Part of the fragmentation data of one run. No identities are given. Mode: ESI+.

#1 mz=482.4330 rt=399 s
133.0875 | 9 / 139.1131 | 5 / 142.0076 | 5 / 151.0702 | 5 / 177.1105 | 27 / 183.2163 | 6 / 195.1248 | 8 / 221.1338 | 8 / 222.1476 | 6 / 265.1591 | 5
283.1770 | 28 / 307.1760 | 6 / 315.2907 | 6 / 340.2172 | 6 / 362.2162 | 5 / 384.2337 | 5 / 384.7405 | 5 / 461.7742 | 5 / 465.3798 | 100 / 466.3854 | 19
467.3889 | 7 / 479.3239 | 5

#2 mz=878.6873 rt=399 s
111.0706 | 27 / 133.0876 | 41 / 139.1483 | 25 / 164.0826 | 30 / 177.1134 | 42 / 263.1445 | 25 / 271.9080 | 30 / 353.2143 | 33 / 367.2014 | 25 / 389.2501 | 28
413.1731 | 34 / 422.3527 | 30 / 498.7585 | 29 / 502.3392 | 25 / 510.9491 | 25 / 535.3027 | 30 / 555.2650 | 25 / 701.3525 | 28 / 804.7730 | 27 / 861.6068 | 100
862.6153 | 38 / 874.5721 | 32

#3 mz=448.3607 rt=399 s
116.1049 | 9 / 133.0844 | 17 / 147.1205 | 9 / 177.1081 | 12 / 199.1291 | 8 / 203.9640 | 8 / 254.1488 | 8 / 274.1781 | 8 / 317.7049 | 8 / 340.2054 | 13
340.7137 | 9 / 341.2097 | 8 / 348.7262 | 17 / 351.2036 | 24 / 387.3108 | 8 / 431.3092 | 15 / 439.8239 | 100 / 440.3261 | 38 / 440.8270 | 28 / 442.3058 | 28
442.8030 | 30 / 446.3119 | 9

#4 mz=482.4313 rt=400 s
133.0857 | 17 / 136.1022 | 4 / 166.0929 | 4 / 177.1124 | 22 / 178.1161 | 6 / 195.1217 | 6 / 221.1423 | 7 / 227.0508 | 4 / 227.2306 | 5 / 265.1614 | 10
271.2643 | 14 / 283.1770 | 55 / 284.1767 | 8 / 315.2890 | 14 / 384.2375 | 6 / 450.2818 | 10 / 465.3805 | 100 / 465.4427 | 6 / 466.3792 | 29 / 467.3846 | 4
468.7341 | 4 / 480.2624 | 5

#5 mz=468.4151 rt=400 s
133.0863 | 17 / 164.1054 | 7 / 177.1137 | 32 / 199.1225 | 14 / 221.1359 | 10 / 239.1490 | 16 / 243.1541 | 8 / 257.2475 | 19 / 266.1686 | 9 / 283.1748 | 39
301.2786 | 12 / 354.2238 | 7 / 362.2217 | 40 / 362.3297 | 8 / 362.7249 | 7 / 370.7350 | 12 / 407.3388 | 7 / 443.2394 | 8 / 451.3642 | 100 / 452.3676 | 34
453.3719 | 8 / 459.2795 | 7

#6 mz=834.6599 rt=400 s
133.0844 | 50 / 135.0789 | 19 / 209.1097 | 18 / 265.1576 | 18 / 266.1459 | 26 / 271.2639 | 39 / 272.2638 | 17 / 310.1868 | 21 / 319.8737 | 22 / 353.2208 | 23
486.2983 | 20 / 499.3535 | 36 / 500.3492 | 23 / 501.3392 | 24 / 547.3059 | 18 / 592.1856 | 19 / 635.3776 | 20 / 694.2990 | 24 / 700.4050 | 18 / 773.5370 | 19
817.5893 | 100 / 818.5927 | 58

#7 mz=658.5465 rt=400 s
117.0917 | 28 / 119.0865 | 15 / 127.1484 | 22 / 133.0848 | 15 / 135.0789 | 17 / 177.1134 | 20 / 183.2098 | 28 / 221.1424 | 31 / 222.1436 | 20 / 251.0664 | 21
253.0961 | 15 / 265.1710 | 16 / 283.1643 | 17 / 341.2631 | 16 / 371.2185 | 22 / 421.3644 | 16 / 478.2603 | 18 / 641.4792 | 100 / 642.4865 | 85 / 643.4863 | 47
644.5029 | 23 / 655.3968 | 20

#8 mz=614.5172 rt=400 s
113.1335 | 12 / 133.0845 | 25 / 177.1093 | 25 / 183.2089 | 17 / 189.0916 | 9 / 221.1362 | 10 / 227.2387 | 18 / 265.1659 | 22 / 283.1790 | 11 / 315.2941 | 27
318.2260 | 10 / 337.0890 | 14 / 353.2097 | 14 / 371.2265 | 12 / 391.2491 | 10 / 415.2530 | 29 / 416.2582 | 10 / 421.3419 | 10 / 597.4553 | 100 / 598.4603 | 37
599.4683 | 14 / 611.7848 | 10

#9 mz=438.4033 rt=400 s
102.0667 | 7 / 126.1349 | 6 / 133.0852 | 21 / 141.0732 | 6 / 151.0946 | 7 / 177.1110 | 28 / 183.2095 | 9 / 199.1225 | 7 / 233.0880 | 7 / 239.1486 | 77
240.1514 | 12 / 253.0043 | 9 / 257.1608 | 6 / 271.2658 | 9 / 273.2735 | 6 / 293.1412 | 7 / 348.6927 | 8 / 406.2674 | 6 / 421.3529 | 100 / 421.4828 | 7
422.3560 | 34 / 423.3628 | 8

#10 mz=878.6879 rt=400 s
87.0398 | 24 / 89.0583 | 28 / 115.0533 | 33 / 177.1107 | 24 / 209.0810 | 31 / 265.1640 | 24 / 277.1754 | 28 / 355.2274 | 26 / 399.3052 | 28 / 454.0651 | 26
471.2901 | 24 / 487.3116 | 28 / 543.3966 | 32 / 606.3580 | 24 / 704.1510 | 24 / 735.6163 | 38 / 825.4908 | 24 / 839.9829 | 28 / 861.6091 | 100 / 861.6596 | 26
862.6074 | 69 / 865.5569 | 26

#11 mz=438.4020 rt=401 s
102.0667 | 6 / 127.1478 | 7 / 133.0853 | 21 / 135.0951 | 5 / 169.0681 | 6 / 177.1092 | 9 / 185.1509 | 5 / 221.1395 | 7 / 222.1465 | 5 / 227.2298 | 6
230.1439 | 6 / 233.2246 | 6 / 239.1484 | 100 / 240.1496 | 14 / 245.2224 | 6 / 271.2587 | 6 / 333.2997 | 9 / 340.7124 | 6 / 346.1505 | 6 / 421.3532 | 85
422.3544 | 31 / 424.3551 | 6

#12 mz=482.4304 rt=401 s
125.1343 | 7 / 127.1103 | 7 / 133.0844 | 24 / 177.1102 | 29 / 183.2079 | 10 / 183.9840 | 7 / 221.1402 | 19 / 227.2349 | 11 / 239.1481 | 11 / 265.1620 | 8
271.2599 | 15 / 283.1738 | 48 / 284.1787 | 19 / 285.1796 | 7 / 301.1502 | 8 / 315.2938 | 8 / 385.2437 | 7 / 402.8044 | 7 / 421.3628 | 10 / 465.3777 | 100
466.3810 | 33 / 467.3879 | 9

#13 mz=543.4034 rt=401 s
107.9643 | 37 / 132.9775 | 32 / 133.0854 | 70 / 163.0781 | 38 / 167.1168 | 32 / 177.1113 | 93 / 185.1319 | 37 / 196.0883 | 35 / 199.1255 | 65 / 225.1196 | 37
267.1686 | 45 / 272.8234 | 35 / 310.1774 | 28 / 311.1922 | 33 / 337.1077 | 37 / 353.2703 | 35 / 354.2038 | 67 / 389.0421 | 33 / 507.3557 | 30 / 523.3460 | 48
541.3354 | 55 / 541.8432 | 100

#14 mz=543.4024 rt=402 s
117.0731 | 51 / 133.0854 | 45 / 153.0881 | 43 / 155.0723 | 43 / 177.1109 | 43 / 182.1137 | 51 / 227.1289 | 66 / 259.2408 | 40 / 265.1642 | 41 / 273.1324 | 40
311.1885 | 55 / 332.1830 | 41 / 332.2229 | 45 / 341.1788 | 41 / 351.1848 | 40 / 354.1904 | 55 / 356.7881 | 45 / 433.2499 | 40 / 498.5013 | 43 / 524.3543 | 41
541.3410 | 100 / 541.8446 | 62

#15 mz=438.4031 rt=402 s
113.1357 | 5 / 131.0679 | 5 / 133.0853 | 11 / 149.0561 | 4 / 151.1044 | 5 / 177.1120 | 15 / 195.1176 | 5 / 203.1812 | 5 / 226.8743 | 5 / 234.0422 | 5
239.1495 | 52 / 240.1585 | 10 / 272.2492 | 5 / 392.2056 | 5 / 399.7540 | 5 / 406.2837 | 5 / 418.2525 | 5 / 419.3145 | 5 / 421.3544 | 100 / 422.3588 | 26
423.3592 | 8 / 435.3091 | 5

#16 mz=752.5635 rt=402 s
157.0617 | 38 / 279.1950 | 36 / 322.1894 | 53 / 325.2012 | 40 / 337.2279 | 38 / 371.2396 | 38 / 376.2092 | 47 / 395.6820 | 44 / 413.9334 | 35 / 425.3245 | 36
451.8609 | 38 / 455.0234 | 35 / 689.4622 | 35 / 690.3186 | 40 / 731.5328 | 36 / 748.5674 | 100 / 749.4501 | 33 / 749.5825 | 51 / 749.6982 | 35 / 750.5492 | 33
751.0489 | 35

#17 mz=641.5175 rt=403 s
117.0911 | 15 / 131.0678 | 8 / 133.0855 | 28 / 177.1125 | 25 / 178.1124 | 9 / 221.1373 | 12 / 227.2367 | 19 / 241.1611 | 9 / 265.1666 | 31 / 266.1655 | 20
315.2935 | 11 / 325.1991 | 100 / 326.2014 | 11 / 327.1977 | 14 / 337.1063 | 70 / 338.1096 | 25 / 339.1036 | 9 / 341.1725 | 25 / 371.2292 | 12 / 459.2799 | 31
460.2795 | 15 / 509.4039 | 10

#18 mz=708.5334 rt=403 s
108.0553 | 33 / 147.0989 | 38 / 160.1363 | 37 / 183.1357 | 35 / 221.1373 | 48 / 272.8072 | 33 / 275.0777 | 32 / 275.2143 | 32 / 277.1755 | 43 / 311.2390 | 32
311.2671 | 32 / 325.1797 | 37 / 331.2028 | 38 / 349.1788 | 30 / 365.1375 | 100 / 508.1534 | 45 / 583.8024 | 35 / 587.6999 | 32 / 611.9770 | 32 / 704.5345 | 32
705.5391 | 73 / 706.5592 | 33

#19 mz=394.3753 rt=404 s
89.0565 | 9 / 98.9870 | 7 / 107.0742 | 9 / 123.1165 | 7 / 127.1469 | 10 / 133.0866 | 36 / 165.1259 | 7 / 177.1148 | 12 / 183.2116 | 11 / 195.1220 | 100
196.1255 | 32 / 246.1231 | 8 / 289.1620 | 8 / 307.2010 | 8 / 352.9230 | 8 / 353.9546 | 8 / 367.9868 | 8 / 377.3258 | 86 / 378.3295 | 24 / 378.8514 | 8
379.3264 | 9 / 392.2330 | 10

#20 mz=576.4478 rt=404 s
107.0450 | 76 / 187.1066 | 59 / 223.1493 | 68 / 235.1719 | 56 / 259.0999 | 71 / 262.9769 | 56 / 263.1349 | 56 / 272.2655 | 56 / 279.1518 | 62 / 312.1938 | 62
318.2013 | 74 / 337.1147 | 65 / 338.1029 | 50 / 354.1978 | 79 / 384.2202 | 44 / 385.2166 | 100 / 418.0166 | 74 / 530.2183 | 59 / 573.3790 | 91 / 573.4561 | 50
574.3889 | 59 / 574.4310 | 53

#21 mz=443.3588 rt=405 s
122.0336 | 56 / 130.0728 | 59 / 166.0905 | 76 / 177.1124 | 100 / 241.1451 | 62 / 245.0515 | 76 / 246.2231 | 71 / 281.2418 | 56 / 300.2626 | 53 / 313.1607 | 68
326.1916 | 56 / 340.7200 | 62 / 348.8675 | 59 / 355.2464 | 56 / 402.2304 | 59 / 423.3518 | 56

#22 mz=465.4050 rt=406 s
111.1209 | 6 / 114.1381 | 7 / 131.0678 | 6 / 133.0854 | 36 / 134.0889 | 9 / 135.0920 | 6 / 177.1122 | 25 / 183.2089 | 14 / 223.1552 | 7 / 227.2297 | 10
239.1498 | 14 / 265.1630 | 11 / 283.1758 | 100 / 284.1782 | 18 / 290.1263 | 6 / 315.2901 | 6 / 340.2098 | 10 / 382.1788 | 10 / 385.6809 | 7 / 397.9987 | 6
421.3547 | 17 / 439.2322 | 9

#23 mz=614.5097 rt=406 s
98.1067 | 7 / 127.1552 | 7 / 133.0842 | 32 / 160.9978 | 7 / 177.1105 | 22 / 221.1375 | 15 / 265.1664 | 14 / 272.2645 | 10 / 315.2847 | 12 / 327.2020 | 8
338.1009 | 9 / 347.0907 | 6 / 353.2171 | 13 / 359.1577 | 6 / 410.9010 | 8 / 415.2499 | 22 / 418.2686 | 7 / 453.7983 | 6 / 597.4578 | 100 / 598.4603 | 20
599.4587 | 9 / 612.0160 | 7

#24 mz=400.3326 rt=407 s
101.9551 | 88 / 133.9813 | 100 / 139.9891 | 92 / 167.1425 | 84 / 196.9244 | 84 / 295.0300 | 80 / 296.2949 | 88 / 381.3376 | 76 / 396.9048 | 92 / 397.3168 | 76

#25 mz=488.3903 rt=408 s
109.1014 | 88 / 177.1080 | 76 / 217.9556 | 84 / 218.1993 | 80 / 225.1613 | 76 / 285.1828 | 100 / 301.1363 | 88 / 338.0531 | 84 / 364.1786 | 76 / 394.6816 | 92
424.2422 | 76 / 461.1589 | 84 / 468.3893 | 64 / 469.3970 | 100 / 470.2718 | 76 / 485.3489 | 100 / 485.3849 | 60

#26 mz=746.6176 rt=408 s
118.0949 | 16 / 133.0855 | 19 / 163.1085 | 18 / 175.0948 | 15 / 177.1114 | 15 / 221.1423 | 15 / 227.1256 | 15 / 239.1612 | 18 / 265.1603 | 21 / 309.1891 | 24
315.2906 | 17 / 339.1946 | 17 / 386.8216 | 15 / 430.2709 | 15 / 447.2613 | 26 / 515.7236 | 15 / 539.2379 | 15 / 548.3385 | 15 / 708.3723 | 15 / 729.5342 | 100
730.5469 | 44 / 731.5410 | 20

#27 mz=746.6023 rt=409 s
117.0902 | 14 / 129.9683 | 13 / 132.0756 | 14 / 133.0850 | 21 / 149.1360 | 14 / 165.1308 | 13 / 177.1127 | 36 / 183.2081 | 23 / 221.1439 | 15 / 227.1285 | 13
261.2224 | 14 / 263.1488 | 14 / 265.1715 | 14 / 282.1757 | 13 / 309.1958 | 13 / 315.2853 | 18 / 451.3321 | 14 / 529.3253 | 13 / 547.2683 | 14 / 547.3237 | 16
729.5361 | 100 / 730.5314 | 36

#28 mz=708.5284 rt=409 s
119.0908 | 56 / 123.1119 | 61 / 129.0723 | 58 / 131.0882 | 58 / 187.1091 | 53 / 255.1369 | 53 / 282.2826 | 53 / 291.1909 | 47 / 313.0159 | 53 / 324.2585 | 53
328.1977 | 53 / 337.1085 | 81 / 355.2833 | 58 / 365.1367 | 100 / 366.1369 | 64 / 426.7807 | 72 / 444.0253 | 69 / 467.3015 | 61 / 482.2771 | 53 / 562.3659 | 53
622.5217 | 61 / 705.5594 | 100

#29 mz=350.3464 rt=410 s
113.1377 | 5 / 133.0846 | 20 / 141.0898 | 5 / 141.1630 | 6 / 151.0955 | 100 / 152.1027 | 18 / 153.0990 | 4 / 167.1091 | 4 / 183.0602 | 5 / 183.2088 | 8
184.2133 | 4 / 200.8807 | 5 / 227.2305 | 4 / 236.9557 | 4 / 271.2559 | 4 / 333.2978 | 28 / 334.3041 | 14

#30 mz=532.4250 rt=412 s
123.1076 | 25 / 149.1312 | 27 / 166.9061 | 25 / 186.1287 | 31 / 224.0797 | 33 / 237.2220 | 36 / 237.9759 | 28 / 259.9484 | 27 / 324.8961 | 29 / 348.2657 | 25
377.2391 | 36 / 435.3293 | 27 / 451.3220 | 28 / 477.3605 | 31 / 489.1609 | 41 / 520.0217 | 25 / 529.3527 | 51 / 530.3517 | 100

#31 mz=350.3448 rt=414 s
119.0868 | 5 / 133.0880 | 21 / 151.0965 | 100 / 152.1056 | 8 / 183.2124 | 8 / 212.8899 | 10 / 260.8337 | 10 / 265.1056 | 8 / 333.2996 | 7 / 334.3078 | 14

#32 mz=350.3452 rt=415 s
107.9685 | 7 / 118.9369 | 7 / 119.0853 | 4 / 120.0889 | 4 / 127.1440 | 10 / 133.0838 | 19 / 134.0918 | 5 / 151.0963 | 100 / 152.1016 | 6 / 153.1003 | 5
183.2110 | 9 / 220.9718 | 5 / 227.0838 | 5 / 249.1799 | 4 / 252.0345 | 4 / 262.2198 | 6 / 333.3008 | 27 / 334.2995 | 10 / 348.2523 | 5

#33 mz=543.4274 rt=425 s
133.0860 | 20 / 177.1121 | 14 / 221.1341 | 18 / 288.9248 | 15 / 371.7871 | 16 / 402.1381 | 15 / 403.2592 | 17 / 404.9138 | 16 / 415.8281 | 18 / 419.2325 | 15
436.7740 | 43 / 439.2665 | 18 / 471.3114 | 17 / 471.6525 | 16 / 516.7761 | 17 / 523.8416 | 16 / 534.8834 | 100 / 535.3826 | 59 / 535.8876 | 37 / 537.3648 | 32
540.4065 | 15 / 540.4573 | 19

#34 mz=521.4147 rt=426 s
102.0425 | 14 / 105.0507 | 13 / 111.0789 | 13 / 177.1142 | 13 / 178.8691 | 17 / 204.1086 | 14 / 286.2076 | 19 / 305.7492 | 16 / 316.2285 | 15 / 321.1548 | 13
328.1725 | 13 / 362.2423 | 13 / 406.2510 | 15 / 407.2895 | 15 / 450.2177 | 15 / 465.3351 | 16 / 512.8718 | 100 / 512.9684 | 17 / 513.3702 | 63 / 513.8762 | 22
514.3698 | 14 / 515.3476 | 25

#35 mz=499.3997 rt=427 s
117.0880 | 9 / 124.0800 | 13 / 133.0836 | 15 / 162.1374 | 10 / 177.0938 | 16 / 254.1438 | 17 / 265.1630 | 13 / 349.7746 | 11 / 353.2326 | 10 / 392.7482 | 18
393.2549 | 11 / 395.2209 | 11 / 396.7736 | 10 / 468.8326 | 13 / 490.8575 | 100 / 490.9808 | 10 / 491.3629 | 39 / 491.8546 | 16 / 492.8656 | 11 / 493.3378 | 27
493.8386 | 26 / 494.3357 | 17

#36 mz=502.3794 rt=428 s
133.0839 | 57 / 178.0989 | 20 / 221.1331 | 19 / 232.1417 | 20 / 274.1679 | 20 / 308.2224 | 20 / 330.2394 | 20 / 378.2087 | 24 / 393.2450 | 25 / 395.2211 | 23
482.8498 | 37 / 490.8608 | 100 / 491.3605 | 76 / 491.8675 | 76 / 493.3371 | 90 / 493.8374 | 41 / 494.3405 | 28 / 499.3690 | 78 / 499.8734 | 75 / 500.3337 | 32
500.3740 | 43 / 500.8729 | 32

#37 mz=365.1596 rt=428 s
203.0731 | 92 / 231.1673 | 92 / 243.0992 | 83 / 265.8797 | 79 / 277.2214 | 87 / 343.7205 | 100 / 363.0411 | 92

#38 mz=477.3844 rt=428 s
124.0890 | 9 / 177.1088 | 11 / 214.1188 | 11 / 276.1582 | 11 / 286.2078 | 10 / 295.6837 | 10 / 333.1958 | 14 / 363.2194 | 14 / 370.7466 | 10 / 371.2413 | 27
373.2192 | 11 / 423.3705 | 10 / 441.3180 | 13 / 448.2332 | 10 / 461.3255 | 10 / 468.8427 | 100 / 469.3478 | 90 / 469.4247 | 11 / 469.8505 | 42 / 471.3219 | 70
471.8217 | 33 / 472.3296 | 13

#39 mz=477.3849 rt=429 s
99.0582 | 15 / 119.0952 | 13 / 133.0853 | 21 / 146.0950 | 12 / 148.9104 | 13 / 161.1391 | 12 / 210.1057 | 12 / 296.1957 | 18 / 320.1761 | 22 / 320.6814 | 15
339.7113 | 16 / 362.2154 | 15 / 370.7298 | 13 / 371.2278 | 15 / 374.2758 | 13 / 402.8084 | 16 / 417.3460 | 17 / 468.8432 | 60 / 469.3429 | 100 / 469.8437 | 34
471.3183 | 36 / 471.8350 | 16

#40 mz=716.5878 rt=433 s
153.1250 | 59 / 226.9222 | 54 / 240.1094 | 54 / 275.1535 | 56 / 285.2727 | 38 / 309.1975 | 36 / 329.3016 | 64 / 368.9753 | 51 / 475.2479 | 69 / 521.7693 | 49
594.3943 | 51 / 659.6746 | 49 / 671.9919 | 51 / 699.5201 | 100 / 714.4562 | 38 / 714.5352 | 51 / 715.0667 | 54

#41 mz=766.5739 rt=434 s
171.1167 | 42 / 194.1113 | 40 / 219.1346 | 58 / 229.0868 | 42 / 233.1095 | 56 / 265.1514 | 42 / 326.8599 | 40 / 357.3143 | 46 / 683.0252 | 40 / 727.4974 | 44
746.5493 | 33 / 762.5822 | 100 / 763.0674 | 40 / 763.5787 | 27

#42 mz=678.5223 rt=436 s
107.0842 | 18 / 118.1145 | 15 / 149.0659 | 15 / 155.1491 | 17 / 243.1536 | 15 / 274.2094 | 22 / 287.1559 | 20 / 291.2113 | 17 / 329.2215 | 14 / 337.1034 | 63
355.3459 | 13 / 365.1362 | 100 / 366.1401 | 32 / 381.9966 | 19 / 421.9038 | 15 / 437.3443 | 15 / 616.0071 | 15 / 632.2686 | 19 / 638.0408 | 15 / 658.5042 | 19
673.4878 | 15 / 674.5251 | 14

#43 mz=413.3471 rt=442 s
112.0049 | 73 / 144.9318 | 88 / 152.0050 | 73 / 203.8673 | 81 / 272.0456 | 100 / 329.8812 | 50 / 396.9798 | 81 / 411.1548 | 88

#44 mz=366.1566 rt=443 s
107.0676 | 21 / 133.0861 | 25 / 142.9354 | 20 / 151.0955 | 100 / 286.2886 | 27 / 320.8665 | 19 / 347.3123 | 49 / 348.3154 | 44

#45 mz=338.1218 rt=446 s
189.1107 | 100

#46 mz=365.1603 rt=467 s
158.9609 | 86 / 179.1645 | 95 / 305.2282 | 86 / 322.1891 | 100

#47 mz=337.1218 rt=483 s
184.8954 | 100 / 206.9592 | 81 / 303.3107 | 59

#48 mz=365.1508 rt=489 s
125.0609 | 81 / 162.9054 | 100 / 175.0765 | 73 / 223.0838 | 92 / 263.9383 | 77 / 305.2455 | 73 / 328.2806 | 73

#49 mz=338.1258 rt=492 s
111.1168 | 100 / 299.2936 | 100

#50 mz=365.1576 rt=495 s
129.9818 | 100 / 179.0924 | 100 / 244.0993 | 86 / 363.2150 | 86 / 363.4500 | 86

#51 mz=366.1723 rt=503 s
174.9899 | 76 / 243.1006 | 76 / 264.8501 | 84 / 321.8146 | 100

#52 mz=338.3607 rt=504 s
107.9644 | 45 / 121.0997 | 45 / 125.1371 | 57 / 139.1154 | 50 / 142.1237 | 43 / 151.0992 | 52 / 158.9660 | 50 / 213.2093 | 55 / 217.1640 | 59 / 282.2864 | 43
303.3065 | 50 / 321.3163 | 91 / 322.3229 | 100 / 326.9207 | 43

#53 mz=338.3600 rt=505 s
107.9645 | 100 / 123.1188 | 81 / 137.1318 | 57 / 163.1443 | 62 / 180.8746 | 55 / 181.1571 | 45 / 198.1907 | 43 / 254.2489 | 45 / 265.2550 | 50 / 279.1884 | 45
303.3078 | 36 / 321.3185 | 50

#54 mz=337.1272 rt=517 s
151.0898 | 92 / 222.0163 | 84 / 284.2003 | 76 / 323.3753 | 88 / 328.2378 | 100

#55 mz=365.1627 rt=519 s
192.9466 | 100 / 214.9633 | 58 / 319.2836 | 58 / 363.1798 | 39

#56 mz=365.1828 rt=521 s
107.9664 | 100 / 243.1000 | 59 / 311.1300 | 95

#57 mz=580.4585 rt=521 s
111.0497 | 15 / 115.1117 | 19 / 117.0891 | 20 / 149.1362 | 20 / 173.1551 | 42 / 212.1742 | 18 / 269.7164 | 18 / 272.1965 | 15 / 327.6832 | 16 / 357.2764 | 17
357.7801 | 16 / 359.2708 | 15 / 435.9189 | 18 / 475.3561 | 15 / 511.8124 | 15 / 568.9362 | 53 / 569.4415 | 62 / 569.9383 | 36 / 571.4106 | 22 / 577.4435 | 100
577.9485 | 87 / 578.4525 | 44

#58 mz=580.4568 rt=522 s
115.1116 | 25 / 117.0947 | 30 / 173.1541 | 17 / 174.1574 | 41 / 185.1268 | 15 / 213.1777 | 15 / 243.1785 | 16 / 269.7145 | 25 / 290.2385 | 15 / 360.7742 | 22
391.8713 | 15 / 407.2986 | 16 / 450.8983 | 15 / 568.9355 | 36 / 569.4381 | 57 / 569.9385 | 62 / 571.4170 | 36 / 571.9129 | 29 / 572.4155 | 17 / 577.4440 | 65
577.9512 | 100 / 578.4507 | 64

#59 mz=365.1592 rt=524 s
107.9623 | 83 / 162.0490 | 100 / 241.0715 | 96 / 243.0941 | 57 / 282.9548 | 100 / 309.9881 | 83

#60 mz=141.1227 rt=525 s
112.0866 | 100 / 113.0916 | 18 / 116.9719 | 18 / 139.0497 | 20

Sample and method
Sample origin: Homo sapiens
Instrument: maXis
Run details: material: skin swab
Dataset: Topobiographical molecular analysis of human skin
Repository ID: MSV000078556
